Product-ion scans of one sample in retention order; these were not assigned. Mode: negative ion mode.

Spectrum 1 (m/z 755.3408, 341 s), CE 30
91.8586 / 4 | 339.3247 / 5 | 353.2018 / 100 | 354.2039 / 6
402.1437 / 5 | 509.8239 / 4

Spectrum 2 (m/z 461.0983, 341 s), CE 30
170.0133 / 9 | 235.7840 / 7 | 319.9742 / 7 | 329.0020 / 26
347.0125 / 16 | 422.2865 / 7 | 443.0897 / 12 | 461.0995 / 100

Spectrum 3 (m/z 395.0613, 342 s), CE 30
54.0226 / 7 | 54.9070 / 7 | 59.0140 / 100 | 116.9291 / 23
135.0672 / 17 | 177.0780 / 14 | 224.1028 / 8 | 226.9884 / 28
269.0349 / 28 | 277.1827 / 31 | 326.1913 / 14 | 349.0128 / 22

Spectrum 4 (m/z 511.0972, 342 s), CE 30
57.5491 / 41 | 73.7948 / 49 | 163.3659 / 45 | 237.2202 / 47
285.0321 / 70 | 290.5466 / 58 | 325.0471 / 100

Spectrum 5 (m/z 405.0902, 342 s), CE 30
65.3753 / 25 | 155.5592 / 26 | 226.9883 / 100 | 269.0351 / 99
383.5950 / 27

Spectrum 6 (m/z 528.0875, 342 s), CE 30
61.9238 / 10 | 61.9886 / 100 | 147.1564 / 9 | 268.8034 / 8

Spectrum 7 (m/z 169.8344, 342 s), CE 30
125.0248 / 28 | 132.8684 / 32 | 134.8658 / 100 | 169.8346 / 40

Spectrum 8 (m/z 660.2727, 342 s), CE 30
74.7551 / 6 | 106.4138 / 5 | 113.8559 / 6 | 115.8717 / 6
116.9290 / 100 | 117.5924 / 5 | 139.2358 / 5 | 175.6688 / 5
180.2650 / 5 | 223.5020 / 6 | 441.5645 / 6

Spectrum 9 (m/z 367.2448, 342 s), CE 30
52.4721 / 100 | 56.0327 / 95 | 135.4867 / 95

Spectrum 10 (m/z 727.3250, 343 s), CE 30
78.9595 / 4 | 281.2487 / 3 | 325.1851 / 100 | 326.1895 / 7

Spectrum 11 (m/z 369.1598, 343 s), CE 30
54.1112 / 81 | 55.7833 / 81 | 64.7286 / 100 | 67.3972 / 83
84.9226 / 92 | 224.9981 / 81

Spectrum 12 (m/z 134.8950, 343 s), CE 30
134.0478 / 1 | 134.8677 / 5 | 134.8951 / 100 | 134.9164 / 1
134.9221 / 1 | 134.9399 / 1

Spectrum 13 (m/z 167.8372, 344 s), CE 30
56.1557 / 5 | 59.7620 / 5 | 76.1973 / 5 | 89.8133 / 5
103.5713 / 6 | 132.8683 / 100 | 167.8369 / 28

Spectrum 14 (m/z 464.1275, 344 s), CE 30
61.9886 / 100 | 116.9289 / 9 | 419.0511 / 4

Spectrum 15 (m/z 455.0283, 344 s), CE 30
62.9883 / 11 | 76.9217 / 10 | 325.1872 / 36 | 330.2295 / 11
391.2346 / 90 | 391.2831 / 9 | 409.2456 / 100

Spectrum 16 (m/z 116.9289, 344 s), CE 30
73.0298 / 1 | 99.9262 / 2 | 116.9290 / 100

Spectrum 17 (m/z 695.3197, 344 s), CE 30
96.9606 / 3 | 279.2339 / 4 | 293.1373 / 4 | 293.1802 / 100
294.1833 / 7

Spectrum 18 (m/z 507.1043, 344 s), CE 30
80.1046 / 6 | 152.1393 / 5 | 347.0125 / 6 | 461.0983 / 100
462.0999 / 16

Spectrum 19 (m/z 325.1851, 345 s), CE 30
183.0138 / 1 | 325.1851 / 100

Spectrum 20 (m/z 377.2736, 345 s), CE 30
133.1678 / 54 | 150.1916 / 47 | 172.9222 / 53 | 293.1808 / 100

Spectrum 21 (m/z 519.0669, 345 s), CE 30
98.1194 / 53 | 116.9288 / 86 | 349.0122 / 100 | 481.0308 / 61
481.1704 / 59

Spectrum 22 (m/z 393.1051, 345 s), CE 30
100.9340 / 44 | 116.9289 / 76 | 117.9292 / 3 | 180.8910 / 100
181.8916 / 4 | 313.1476 / 7 | 325.1851 / 57 | 347.0125 / 19

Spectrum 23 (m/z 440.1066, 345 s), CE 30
177.2130 / 49 | 269.0358 / 100 | 270.0377 / 50 | 271.0367 / 60

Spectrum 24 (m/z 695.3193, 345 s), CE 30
96.9606 / 8 | 101.1217 / 5 | 293.1799 / 100 | 294.1824 / 32
295.1806 / 20 | 367.0680 / 5 | 411.3867 / 6 | 561.3702 / 5

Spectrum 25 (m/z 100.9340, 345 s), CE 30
59.0141 / 1 | 73.0298 / 2 | 100.9340 / 100

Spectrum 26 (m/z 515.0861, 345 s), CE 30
346.9584 / 6 | 347.0120 / 100 | 348.0153 / 7 | 461.1005 / 19
469.2155 / 5

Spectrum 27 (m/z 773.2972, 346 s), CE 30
96.9607 / 6 | 116.9288 / 6 | 168.0444 / 5 | 281.2491 / 41
282.2531 / 10 | 283.2653 / 19 | 285.8383 / 5 | 293.1802 / 100
294.1857 / 6

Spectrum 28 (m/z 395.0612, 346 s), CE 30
68.8833 / 100 | 195.8214 / 83 | 216.0759 / 78 | 339.4062 / 85

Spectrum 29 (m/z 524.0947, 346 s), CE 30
61.9886 / 100 | 145.8914 / 10 | 282.8182 / 9 | 288.2021 / 11
391.2360 / 55 | 392.2407 / 22 | 407.8917 / 11 | 418.7693 / 10
467.2075 / 11

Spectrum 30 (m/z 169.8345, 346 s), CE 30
125.0248 / 34 | 132.8683 / 31 | 134.8658 / 100 | 169.8345 / 42

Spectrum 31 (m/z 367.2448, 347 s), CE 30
58.5576 / 69 | 88.2644 / 58 | 100.9349 / 79 | 116.9293 / 100
139.6907 / 65

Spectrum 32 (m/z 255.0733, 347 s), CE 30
90.9002 / 100 | 160.9715 / 97 | 219.0229 / 95

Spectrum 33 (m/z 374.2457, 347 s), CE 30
374.2460 / 100

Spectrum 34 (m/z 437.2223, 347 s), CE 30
61.9885 / 32 | 65.9634 / 7 | 120.9604 / 91 | 269.0350 / 100
270.0334 / 11 | 401.1303 / 10 | 437.2200 / 9

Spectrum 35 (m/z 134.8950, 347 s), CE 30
99.9262 / 1 | 134.8951 / 100

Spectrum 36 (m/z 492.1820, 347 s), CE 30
116.9291 / 32 | 174.8074 / 11 | 273.2797 / 10 | 362.9413 / 11
433.2643 / 100 | 434.2683 / 44

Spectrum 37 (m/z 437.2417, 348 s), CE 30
59.0594 / 8 | 61.9885 / 58 | 120.9606 / 31 | 188.8808 / 6
269.0346 / 100 | 269.1789 / 6

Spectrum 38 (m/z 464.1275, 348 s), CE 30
61.9886 / 100

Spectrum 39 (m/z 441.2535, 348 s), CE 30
96.9602 / 3 | 121.0955 / 1 | 289.0751 / 1 | 441.2544 / 100

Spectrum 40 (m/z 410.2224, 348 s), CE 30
78.9596 / 15 | 84.9399 / 11 | 125.8367 / 12 | 152.9962 / 100
171.0081 / 13 | 325.1843 / 21 | 391.2347 / 75 | 392.2391 / 49

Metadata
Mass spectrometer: Thermo Orbitrap Exploris 120
Strain: isolate GR1
Material: sterilized milk culture
Treatment: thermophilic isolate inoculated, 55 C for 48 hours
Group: thermophile
Method: negative ion mode
Run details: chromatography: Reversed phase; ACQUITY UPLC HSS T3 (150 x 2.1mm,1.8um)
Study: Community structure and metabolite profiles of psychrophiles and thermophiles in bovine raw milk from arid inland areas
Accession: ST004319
